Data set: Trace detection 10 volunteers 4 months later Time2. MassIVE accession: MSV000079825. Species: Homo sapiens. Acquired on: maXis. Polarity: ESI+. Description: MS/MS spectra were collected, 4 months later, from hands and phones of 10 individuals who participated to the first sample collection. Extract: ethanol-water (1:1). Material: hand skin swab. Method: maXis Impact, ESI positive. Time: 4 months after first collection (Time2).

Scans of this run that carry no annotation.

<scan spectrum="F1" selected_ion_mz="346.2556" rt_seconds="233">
<mz>95.0852 105.0690 109.1001 119.0885 129.0558 130.0457 173.1158 174.1018 184.1346 240.1092 251.2009 300.1646 308.2245 310.2361 326.2331 327.2322 328.2515 329.2529 331.2095 334.6630 337.1433 338.1783</mz>
<intensity>959 540 798 491 548 491 516 508 628 572 637 540 991 854 999 644 564 556 508 669 500 620</intensity>
</scan>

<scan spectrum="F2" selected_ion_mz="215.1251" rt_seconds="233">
<mz>93.0699 108.0872 109.1014 123.0786 127.0716 133.0968 151.0759 151.1108 153.0862 163.1491 169.0782 169.1243 170.1149 180.1166 181.1570 192.9694 197.1180 198.1123 198.1908 202.1073 203.1101 213.1559</mz>
<intensity>396 370 474 456 327 999 517 319 396 594 448 491 448 396 491 474 905 413 388 405 500 405</intensity>
</scan>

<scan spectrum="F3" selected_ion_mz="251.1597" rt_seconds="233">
<mz>88.8637 105.0669 136.0763 147.1126 166.0665 168.9178 177.0713 193.0827 195.0596 205.1660 209.0901 211.0978 215.0809 215.1462 219.1424 230.1180 233.1155 236.0556 238.1057 239.1141 245.0906 251.1605</mz>
<intensity>130 110 110 112 134 134 185 121 168 127 148 114 168 161 127 134 192 118 118 183 139 999</intensity>
</scan>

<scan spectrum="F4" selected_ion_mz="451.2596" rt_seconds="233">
<mz>89.0589 127.0783 137.0648 165.1265 180.1113 195.0762 225.0887 227.1214 232.1579 250.1453 251.1610 288.1602 309.1628 314.0943 335.1827 338.1271 354.2039 431.2376 442.2430 444.9032 449.2492 451.2654</mz>
<intensity>138 142 138 161 179 146 165 136 217 165 184 138 206 165 209 150 146 150 227 136 868 999</intensity>
</scan>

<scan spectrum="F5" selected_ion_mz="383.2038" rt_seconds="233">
<mz>75.0267 107.0881 125.0604 125.0933 127.0738 137.0578 143.0899 162.0668 170.0838 183.1125 193.0993 214.1071 223.0932 239.1664 248.0407 304.0111 346.2299 354.1515 365.1921 367.2487 381.2270 383.2007</mz>
<intensity>315 370 287 716 301 287 324 301 301 301 301 283 283 374 333 347 415 283 338 310 999 835</intensity>
</scan>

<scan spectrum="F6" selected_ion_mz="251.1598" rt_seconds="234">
<mz>109.1035 111.1146 145.0991 164.1256 169.1277 171.1080 175.0959 192.0885 193.1298 209.0470 212.0822 221.0972 223.0339 224.1141 230.1126 232.0640 233.1112 233.1544 234.1333 237.0383 241.1041 251.1624</mz>
<intensity>53 49 34 53 39 50 50 38 35 39 38 49 48 52 48 50 52 63 37 39 52 999</intensity>
</scan>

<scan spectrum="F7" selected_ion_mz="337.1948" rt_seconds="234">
<mz>106.0690 120.0807 135.1192 151.0712 152.0710 173.0949 175.0907 181.0742 241.1126 242.1025 242.1583 257.1470 260.2007 273.0493 273.1907 275.0755 284.0902 318.1728 319.2021 320.2415 335.1794 337.1972</mz>
<intensity>102 121 104 106 100 113 113 108 123 102 110 102 128 102 117 102 141 102 110 130 277 999</intensity>
</scan>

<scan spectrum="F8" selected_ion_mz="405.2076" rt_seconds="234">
<mz>89.0589 123.1228 152.0538 157.0833 181.0795 213.1128 215.1043 227.1228 228.1284 231.1232 245.1326 261.1422 289.1138 300.1509 369.1940 371.0912 375.6676 387.1990 388.2081 389.2294 403.1630 403.2388</mz>
<intensity>352 387 341 377 331 724 336 775 387 846 469 362 352 382 443 357 341 999 469 469 464 413</intensity>
</scan>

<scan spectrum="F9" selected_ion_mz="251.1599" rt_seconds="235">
<mz>130.9964 151.1063 159.0459 162.0037 169.1181 172.9931 173.1331 174.0365 175.1120 183.0832 188.0963 191.1411 198.1295 203.1474 205.1578 207.9524 221.1162 223.9268 229.1117 241.1068 245.2376 251.1621</mz>
<intensity>26 47 26 24 24 28 27 32 24 32 23 26 25 28 23 25 28 27 25 27 24 999</intensity>
</scan>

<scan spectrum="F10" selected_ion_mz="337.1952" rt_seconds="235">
<mz>89.0550 109.0642 112.0419 177.0928 183.0105 183.7949 193.0084 193.0554 209.1135 222.1375 235.1122 244.0546 250.0765 250.0985 291.1493 296.2095 303.2003 309.1377 320.1856 335.1444 335.1767 337.2001</mz>
<intensity>35 35 35 36 36 37 35 36 40 41 42 39 44 36 42 40 38 38 43 55 155 999</intensity>
</scan>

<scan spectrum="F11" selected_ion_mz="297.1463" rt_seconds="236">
<mz>95.1048 127.0695 132.9994 135.0732 182.0667 183.0779 211.0741 212.0854 215.0755 218.0923 225.1017 237.0868 239.2439 251.1690 257.1187 257.2495 277.1219 279.0645 279.1364 280.1439 291.9230 297.1478</mz>
<intensity>449 325 311 291 291 311 598 344 435 325 320 851 301 502 296 296 330 330 621 392 425 999</intensity>
</scan>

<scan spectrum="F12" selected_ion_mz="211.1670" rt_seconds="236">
<mz>84.9547 99.0441 105.0284 105.0427 119.0818 133.0976 133.1188 135.1184 149.0577 163.0694 165.0552 171.0250 172.0389 173.0585 175.1485 176.1538 182.0923 183.1344 193.1190 193.1537 199.0831 201.0988</mz>
<intensity>192 492 248 196 175 241 230 999 566 189 224 185 206 283 643 178 199 213 384 189 210 185</intensity>
</scan>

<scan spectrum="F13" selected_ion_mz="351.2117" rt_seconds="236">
<mz>121.0590 179.0821 180.0769 188.0745 194.0800 205.1008 206.0225 210.1884 224.9883 261.1361 278.0703 283.0919 291.1516 309.1167 316.1157 333.2010 335.2318 337.2499 349.1512 349.1969 349.7042 351.2113</mz>
<intensity>114 136 119 123 108 128 106 106 115 108 112 115 125 108 110 141 112 106 257 554 110 999</intensity>
</scan>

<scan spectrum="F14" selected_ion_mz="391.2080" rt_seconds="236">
<mz>112.0840 135.0801 143.1142 171.0979 175.1015 185.0517 190.1408 196.1148 207.0978 217.1418 231.1244 241.1655 245.1344 283.1503 313.1397 336.2502 355.2046 373.2216 374.2233 375.2251 389.1989 391.2102</mz>
<intensity>228 210 204 234 271 216 228 240 231 552 250 222 422 287 228 262 290 398 296 225 364 999</intensity>
</scan>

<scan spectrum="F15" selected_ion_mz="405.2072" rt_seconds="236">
<mz>97.0654 125.0918 157.0848 166.0942 173.1161 175.0804 213.1086 217.1042 227.1295 231.1272 232.1286 238.1093 243.1205 245.1414 261.0954 294.2091 319.1341 350.2304 359.2415 378.1952 387.2013 403.2411</mz>
<intensity>343 512 594 359 353 338 630 471 569 415 333 394 548 856 389 333 466 384 343 359 999 394</intensity>
</scan>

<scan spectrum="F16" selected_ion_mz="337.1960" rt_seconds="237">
<mz>100.9928 120.0791 125.0964 167.0671 168.0813 221.0801 223.1266 225.1077 237.1064 239.1641 247.0990 273.0040 285.0613 301.1125 304.1197 312.8338 319.1851 320.1451 330.1935 335.1821 335.2285 337.1987</mz>
<intensity>38 37 31 105 36 26 37 26 50 28 26 29 27 32 31 29 67 33 41 81 38 999</intensity>
</scan>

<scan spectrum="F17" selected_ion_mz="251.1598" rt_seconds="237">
<mz>113.0598 123.0778 127.1123 133.1052 153.1187 157.0881 161.1312 163.0137 163.1128 167.0353 169.1135 169.1331 177.0719 195.1408 220.1076 222.1140 228.0198 229.1065 230.1042 233.1537 240.0760 251.1622</mz>
<intensity>48 48 50 56 47 60 50 53 50 49 50 66 81 47 57 60 56 48 55 104 48 999</intensity>
</scan>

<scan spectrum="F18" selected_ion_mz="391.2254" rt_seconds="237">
<mz>89.0595 148.0827 157.0874 196.1262 203.1290 209.9406 213.1160 231.1293 232.1190 234.1309 245.1376 260.1565 319.1025 353.2244 354.2694 355.2131 373.2192 374.1773 374.2240 389.1959 389.2530 389.4403</mz>
<intensity>303 283 405 386 511 260 445 268 252 260 999 252 256 303 346 775 811 252 370 716 295 334</intensity>
</scan>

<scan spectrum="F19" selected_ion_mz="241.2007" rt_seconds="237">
<mz>85.0612 123.1174 125.0608 140.1158 140.1409 155.0308 165.0819 189.1161 193.1082 196.0950 196.1430 208.0917 213.9971 221.0889 222.0819 222.1170 227.0561 227.1011 228.1190 230.1132 231.0925 241.2015</mz>
<intensity>46 91 46 47 77 54 52 53 57 46 46 51 47 47 56 50 48 46 55 57 46 999</intensity>
</scan>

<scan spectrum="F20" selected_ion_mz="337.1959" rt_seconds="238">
<mz>138.8816 165.0886 167.0679 167.1253 171.0798 175.0674 191.1083 211.0262 211.1013 218.0719 223.1316 226.0974 247.0863 249.1469 252.2910 263.1568 277.9853 279.1114 319.1930 331.1742 335.1907 337.1993</mz>
<intensity>25 26 25 28 28 29 28 29 37 25 33 25 27 33 27 25 29 25 35 25 66 999</intensity>
</scan>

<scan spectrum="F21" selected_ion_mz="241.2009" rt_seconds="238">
<mz>87.0422 95.0971 121.0997 123.1152 124.1221 139.0529 160.0466 161.0755 164.0801 181.0693 189.0421 192.0890 195.1165 199.0580 201.1899 208.0932 219.1077 221.1037 222.0797 223.1419 231.1226 241.2042</mz>
<intensity>39 39 49 132 40 43 36 34 37 40 37 35 37 39 36 41 35 44 41 34 40 999</intensity>
</scan>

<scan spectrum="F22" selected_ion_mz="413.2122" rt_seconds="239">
<mz>111.0394 116.0183 146.0937 149.0918 161.0629 177.1076 201.0906 209.1252 225.1079 241.2098 255.0869 261.0849 263.1213 298.0967 310.0940 322.1851 390.1986 395.2153 402.2135 411.2058 411.2409 413.2148</mz>
<intensity>78 65 74 123 70 75 74 66 67 83 70 82 66 67 75 98 67 68 76 118 150 999</intensity>
</scan>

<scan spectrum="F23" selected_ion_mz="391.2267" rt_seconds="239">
<mz>125.0966 129.0919 139.0688 157.0810 167.0698 171.1001 189.1116 203.1283 204.1302 213.1115 217.1413 231.1260 245.1364 262.1198 271.1098 279.2357 283.1457 307.1990 355.2156 373.2227 374.2264 389.1939</mz>
<intensity>352 299 333 454 212 324 205 417 209 296 389 271 738 324 209 227 230 205 398 999 529 495</intensity>
</scan>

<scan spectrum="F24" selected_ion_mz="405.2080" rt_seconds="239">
<mz>82.9924 97.0991 111.0792 123.0789 149.0655 161.0579 200.0955 205.0526 217.1071 227.0230 227.1283 235.0148 240.1037 340.1732 384.1834 385.2219 387.1981 402.8883 403.1585 403.2169 403.3558 403.7079</mz>
<intensity>288 288 288 366 272 329 292 410 483 280 966 288 374 280 305 382 999 280 292 914 272 695</intensity>
</scan>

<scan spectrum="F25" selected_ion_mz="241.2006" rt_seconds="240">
<mz>81.0682 95.0874 100.0409 105.0652 123.1153 134.0643 140.1423 149.0966 157.0469 164.0818 167.1072 185.1102 189.0527 199.0467 201.1018 203.0681 203.1333 222.2059 223.1360 225.1473 229.1058 241.2024</mz>
<intensity>31 60 31 35 142 31 63 33 36 54 32 30 30 34 31 30 33 31 31 30 42 999</intensity>
</scan>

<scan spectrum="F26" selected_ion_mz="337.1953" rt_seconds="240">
<mz>137.1397 145.0563 164.0546 193.0887 195.1129 197.1308 199.0973 200.0737 211.9986 223.1202 235.1062 256.1114 263.1438 272.1068 291.1518 300.1550 317.1854 319.1923 321.8457 331.2103 335.1809 337.1985</mz>
<intensity>46 47 51 43 46 59 44 43 43 45 52 44 53 44 46 50 44 84 59 46 79 999</intensity>
</scan>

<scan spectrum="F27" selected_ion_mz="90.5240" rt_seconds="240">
<mz>79.0165 88.0048 88.0218</mz>
<intensity>419 407 999</intensity>
</scan>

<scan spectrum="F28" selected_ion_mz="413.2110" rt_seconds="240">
<mz>111.0771 145.1234 149.1039 163.1025 189.1187 195.0128 221.1687 223.1265 239.1301 261.1170 339.1937 357.2002 368.1344 375.1979 379.1055 395.2632 396.2409 406.1906 411.1951 411.2339 411.3814 413.2152</mz>
<intensity>138 132 132 136 257 136 138 171 158 138 151 154 138 138 132 154 138 141 180 205 175 999</intensity>
</scan>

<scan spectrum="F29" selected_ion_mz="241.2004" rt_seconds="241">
<mz>81.0762 103.0512 123.1162 131.0055 139.0763 140.1432 156.1154 161.0375 170.9990 177.0055 180.0903 181.1254 191.1026 195.0958 208.1017 209.0215 219.1104 221.0798 222.0812 222.1138 231.0831 241.2033</mz>
<intensity>66 79 96 85 69 129 61 69 61 71 61 62 61 67 67 76 61 62 67 61 68 999</intensity>
</scan>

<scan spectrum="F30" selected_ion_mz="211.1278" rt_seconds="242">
<mz>93.0336 99.0461 105.0284 133.0247 139.0270 143.0045 143.0545 143.9970 149.0608 150.0761 154.0830 155.1446 157.0992 178.0529 179.0795 187.0796 190.0942 191.0971 193.1468 198.0791 203.0311 211.1286</mz>
<intensity>297 345 214 258 301 206 262 238 242 281 254 301 234 206 222 309 242 301 214 281 278 999</intensity>
</scan>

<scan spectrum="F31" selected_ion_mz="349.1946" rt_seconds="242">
<mz>89.0628 99.0451 107.0862 109.0663 127.0786 183.0941 184.9137 185.1465 190.1025 209.0761 228.9792 234.1185 251.1698 291.1551 294.1136 315.1878 319.1555 328.1566 343.1711 347.1482 347.1815 349.1994</mz>
<intensity>86 173 94 108 87 94 100 94 91 107 92 89 87 91 94 92 87 107 107 175 105 999</intensity>
</scan>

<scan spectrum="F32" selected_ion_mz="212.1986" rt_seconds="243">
<mz>124.9315 125.9861 129.9778 133.1049 139.0715 143.9938 149.0599 153.1381 155.1420 160.1219 162.0080 166.2129 172.1041 176.1537 181.0690 188.0881 188.1072 193.1190 195.1394 201.1171 208.0901 212.2023</mz>
<intensity>102 142 150 153 110 140 107 183 134 172 185 107 129 148 115 193 180 164 113 172 156 999</intensity>
</scan>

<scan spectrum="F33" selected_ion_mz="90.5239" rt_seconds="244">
<mz>78.9983 79.0159 82.0089 88.0010 88.0208</mz>
<intensity>284 460 45 259 999</intensity>
</scan>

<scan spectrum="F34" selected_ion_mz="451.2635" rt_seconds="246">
<mz>145.1017 156.0806 170.1282 172.0781 177.1147 199.1029 217.1440 230.9863 261.1027 317.0754 335.1794 357.1774 387.2279 393.1642 395.0686 409.1157 414.2581 431.2619 433.2756 434.2615 449.2528 451.2656</mz>
<intensity>113 132 129 120 117 110 148 118 165 115 183 129 125 122 117 122 136 200 165 134 400 999</intensity>
</scan>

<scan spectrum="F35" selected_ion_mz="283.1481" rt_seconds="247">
<mz>116.9892 130.0482 139.0786 141.0477 141.1304 154.1645 157.1267 167.0866 172.1016 181.0691 190.9981 199.1000 207.1295 221.2071 233.1116 249.1489 260.1048 265.1491 265.1945 267.1557 281.1764 283.1519</mz>
<intensity>46 75 68 83 67 54 80 67 51 64 49 75 66 71 59 77 66 55 52 47 54 999</intensity>
</scan>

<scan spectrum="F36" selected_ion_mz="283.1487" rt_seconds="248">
<mz>109.0988 120.0441 127.1571 131.0853 148.0438 183.0322 185.1248 191.1054 203.1333 221.1539 229.0967 233.0204 241.1069 241.1409 242.1371 248.0507 252.1202 253.1039 261.0687 264.1519 275.0760 283.1512</mz>
<intensity>85 79 81 150 85 82 88 110 110 111 101 85 98 81 98 92 85 84 92 81 88 999</intensity>
</scan>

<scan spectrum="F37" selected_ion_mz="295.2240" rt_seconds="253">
<mz>93.0690 97.0650 117.0687 125.0939 133.1026 141.0546 158.9805 163.0108 170.0605 173.1055 173.1238 175.0117 184.0727 185.1327 233.0292 245.0597 259.2050 261.2420 277.2218 278.2123 285.1345 295.2278</mz>
<intensity>580 374 312 458 352 363 312 340 324 435 307 374 346 307 385 424 335 324 385 547 458 999</intensity>
</scan>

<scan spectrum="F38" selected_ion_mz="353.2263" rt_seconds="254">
<mz>117.0578 123.0388 125.0917 139.0478 143.0947 154.1198 171.1002 187.0711 192.1436 208.0238 208.0984 231.0815 283.1450 304.0876 307.1772 309.1547 320.1761 333.2003 351.1695 351.2017 351.6503 353.2294</mz>
<intensity>98 85 78 88 85 82 94 81 92 98 105 102 78 85 104 90 90 80 80 169 91 999</intensity>
</scan>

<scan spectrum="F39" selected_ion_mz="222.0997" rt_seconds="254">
<mz>93.0718 95.0852 97.9634 105.0221 112.9938 115.0788 125.0950 131.0030 131.0349 141.9423 146.0548 160.0613 163.0717 165.0652 179.0791 182.0691 199.0623 202.0988 204.1382 209.0498 213.0920 222.1003</mz>
<intensity>307 293 242 316 242 251 260 307 344 256 344 353 251 297 260 246 465 288 283 390 358 999</intensity>
</scan>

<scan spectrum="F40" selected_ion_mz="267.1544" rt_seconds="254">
<mz>99.1172 101.0965 107.1025 121.0622 125.1250 126.0618 137.0951 141.0971 155.0551 165.1342 219.0894 222.1074 236.0649 239.1018 246.0968 247.9687 249.1956 250.1579 251.2104 258.1053 263.0786 267.1538</mz>
<intensity>240 232 236 205 177 216 236 208 311 185 240 275 193 224 311 201 220 205 224 240 216 999</intensity>
</scan>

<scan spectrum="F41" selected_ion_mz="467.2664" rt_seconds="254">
<mz>87.0457 89.0560 102.0714 135.1169 149.0671 166.0870 175.1222 177.1126 203.7574 244.0915 247.1326 253.1489 269.1334 281.1392 284.1316 326.6579 383.2000 398.1673 449.2521 456.8498 465.2018 465.2765</mz>
<intensity>250 250 277 261 284 265 288 304 250 258 300 311 258 254 250 261 300 284 346 273 261 999</intensity>
</scan>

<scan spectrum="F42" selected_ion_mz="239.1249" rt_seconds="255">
<mz>81.0671 105.0324 107.0799 117.0913 130.0776 152.1054 161.0954 163.0722 174.0704 181.0877 181.1546 183.0534 201.9858 205.0778 206.0852 209.0972 216.0454 221.1548 224.0963 227.1096 232.9381 239.1237</mz>
<intensity>227 462 191 287 187 255 203 613 239 187 358 255 191 187 255 275 187 259 195 290 223 999</intensity>
</scan>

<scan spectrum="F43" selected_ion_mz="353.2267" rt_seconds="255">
<mz>151.0713 179.1059 205.1263 212.1258 223.0994 229.0332 241.1096 243.1008 245.0690 257.0801 265.0937 276.1594 279.1175 291.1072 295.1415 305.2237 335.1295 335.2206 342.1650 351.1821 351.2133 353.2294</mz>
<intensity>235 205 303 198 205 246 209 229 202 209 232 239 222 209 225 205 222 215 246 242 521 999</intensity>
</scan>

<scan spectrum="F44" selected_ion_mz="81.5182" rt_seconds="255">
<mz>79.0158 79.5191</mz>
<intensity>838 999</intensity>
</scan>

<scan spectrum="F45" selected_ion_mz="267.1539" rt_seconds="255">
<mz>95.0872 106.0444 111.0413 144.9818 149.1329 151.1119 157.1040 163.0489 188.1753 196.0394 199.1616 223.1278 225.1035 229.0723 247.0953 248.1026 248.1584 249.1554 250.1770 251.2011 254.1115 267.1534</mz>
<intensity>373 268 288 283 278 338 283 303 298 278 278 288 259 278 263 437 268 303 259 259 278 999</intensity>
</scan>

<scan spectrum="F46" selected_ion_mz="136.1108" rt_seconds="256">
<mz>101.9509 117.9597 136.1107</mz>
<intensity>83 149 999</intensity>
</scan>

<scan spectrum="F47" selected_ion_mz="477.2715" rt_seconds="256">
<mz>99.0440 111.0747 133.0291 133.0857 137.0559 146.0886 155.0971 205.1263 210.1218 221.1409 245.1325 258.1406 261.1084 279.1806 283.1552 289.1173 306.1458 341.1497 441.2516 464.1576 475.2661 477.2784</mz>
<intensity>388 414 356 377 345 356 340 335 356 345 579 404 903 361 335 340 361 430 521 361 521 999</intensity>
</scan>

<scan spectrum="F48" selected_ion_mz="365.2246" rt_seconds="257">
<mz>93.0662 95.0873 107.0903 149.0893 151.1125 157.0967 165.1238 167.0759 205.1579 215.1135 221.0769 225.1107 250.1395 254.0864 258.0994 295.1522 303.1483 307.1956 314.1055 338.1754 363.1760 365.2288</mz>
<intensity>142 152 196 147 157 147 177 147 155 165 145 245 142 142 169 165 142 145 147 169 174 999</intensity>
</scan>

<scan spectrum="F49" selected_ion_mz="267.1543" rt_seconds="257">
<mz>85.0263 109.0975 139.0364 141.9805 159.1138 187.0987 207.0207 207.0809 220.0217 220.1752 221.0384 221.1479 225.1078 231.1890 235.1031 238.1093 246.0986 249.1113 249.1395 249.1835 250.1427 257.1475</mz>
<intensity>666 826 866 773 693 600 732 826 813 653 906 839 906 773 653 813 999 706 613 573 706 839</intensity>
</scan>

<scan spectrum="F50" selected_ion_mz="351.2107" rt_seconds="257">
<mz>97.0321 97.0674 107.0842 119.0866 169.1148 211.0694 225.1585 245.1566 251.1289 253.0058 263.0339 272.2019 284.1477 305.2067 317.2101 317.8698 330.1606 349.1550 349.1981 349.2703 349.6572 351.2145</mz>
<intensity>293 361 271 299 305 265 322 265 322 277 378 293 333 288 288 322 288 333 813 277 316 999</intensity>
</scan>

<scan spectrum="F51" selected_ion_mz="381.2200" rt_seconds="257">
<mz>99.0401 155.1013 193.0887 200.1292 203.0667 211.0289 215.0609 227.0703 235.1031 264.7442 265.1425 266.1450 269.1404 271.0998 283.1053 307.0104 323.1852 355.1267 362.2086 373.7074 379.2076 379.2381</mz>
<intensity>234 179 164 176 173 167 161 182 231 211 220 182 176 220 164 182 293 173 170 199 999 161</intensity>
</scan>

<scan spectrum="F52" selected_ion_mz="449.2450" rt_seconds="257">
<mz>101.0627 110.0683 139.1130 172.1382 212.0884 269.1568 273.1879 283.1522 289.0737 296.1480 333.1664 351.2069 352.1551 406.2988 429.2437 431.2250 432.2009 445.2400 447.2321 447.2735 447.7338 449.2490</mz>
<intensity>118 112 127 120 127 114 122 114 112 129 237 127 137 211 209 135 116 131 500 289 122 999</intensity>
</scan>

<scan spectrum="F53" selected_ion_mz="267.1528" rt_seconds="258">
<mz>79.0514 82.9434 109.0995 140.1274 149.0941 182.9944 197.1195 199.1113 204.0419 207.1410 208.0990 218.0894 224.1026 224.1353 225.1496 227.1248 232.1250 235.1031 239.0592 241.9327 247.0893 249.1565</mz>
<intensity>610 999 819 500 708 569 749 583 514 888 722 888 777 777 527 583 791 861 749 722 694 819</intensity>
</scan>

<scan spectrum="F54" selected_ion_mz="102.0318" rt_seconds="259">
<mz>79.0157 79.9938 82.0197 88.0225 97.0296 100.0326</mz>
<intensity>749 71 260 999 668 177</intensity>
</scan>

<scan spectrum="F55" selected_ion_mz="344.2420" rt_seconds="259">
<mz>79.0495 133.1003 135.1124 143.0519 163.0759 179.0873 189.1102 205.1919 214.1772 216.1829 228.1335 229.1416 233.1929 235.0449 244.1508 251.2023 264.0481 323.1820 326.2306 327.2296 334.1502 344.2459</mz>
<intensity>323 394 307 318 461 343 318 318 338 328 359 374 435 353 312 512 338 338 999 497 353 435</intensity>
</scan>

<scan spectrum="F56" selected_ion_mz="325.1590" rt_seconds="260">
<mz>107.0840 123.1140 135.0750 137.0626 149.1256 163.1176 174.9933 202.0792 208.0498 208.9292 209.1148 227.0614 237.1396 257.1025 265.1197 275.1616 279.0676 285.3094 294.0997 301.0690 303.1550 325.1609</mz>
<intensity>164 164 138 140 166 166 135 140 133 135 156 133 146 161 190 151 159 172 203 140 146 999</intensity>
</scan>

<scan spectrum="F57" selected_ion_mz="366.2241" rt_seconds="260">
<mz>95.0445 95.0872 123.0765 134.0987 147.1127 181.0877 209.1219 229.1356 255.1436 278.1010 291.1989 292.1982 296.0929 305.1669 308.8156 322.2045 325.1887 346.1525 346.6859 360.7101 364.2147 366.2274</mz>
<intensity>254 241 250 254 250 272 422 291 245 282 477 259 300 295 282 282 250 272 309 263 381 999</intensity>
</scan>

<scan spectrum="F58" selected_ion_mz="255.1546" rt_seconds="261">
<mz>101.0565 141.0907 155.1196 160.0613 165.0268 179.1138 179.1404 188.0578 199.1305 200.1710 204.0728 209.1172 219.2102 227.0557 233.1081 235.1209 236.0976 237.1670 243.0945 245.0677 245.0987 246.0773</mz>
<intensity>248 257 257 274 248 261 261 257 270 239 243 513 248 257 239 252 999 243 279 576 886 329</intensity>
</scan>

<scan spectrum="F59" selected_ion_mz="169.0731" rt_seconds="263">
<mz>109.0993 114.0347 115.0275 118.0440 123.0376 123.1250 127.0200 127.9886 128.0201 132.0440 135.0845 139.0035 141.0493 146.0566 149.1303 150.0553 152.8721 153.0569 155.0179 155.0633 164.0669 167.0751</mz>
<intensity>371 500 478 571 970 485 350 364 378 528 335 471 421 378 342 535 357 428 428 899 450 999</intensity>
</scan>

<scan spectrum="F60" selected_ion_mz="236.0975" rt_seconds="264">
<mz>83.0794 85.0651 97.1015 114.0097 115.0768 125.0950 137.0487 143.1068 165.0271 170.9599 171.0978 189.1049 189.1733 190.1106 209.0477 209.0933 219.1357 222.0811 223.1144 227.0559 234.0727 236.0967</mz>
<intensity>72 81 71 69 67 85 85 68 69 73 68 92 90 65 228 82 83 80 86 246 73 999</intensity>
</scan>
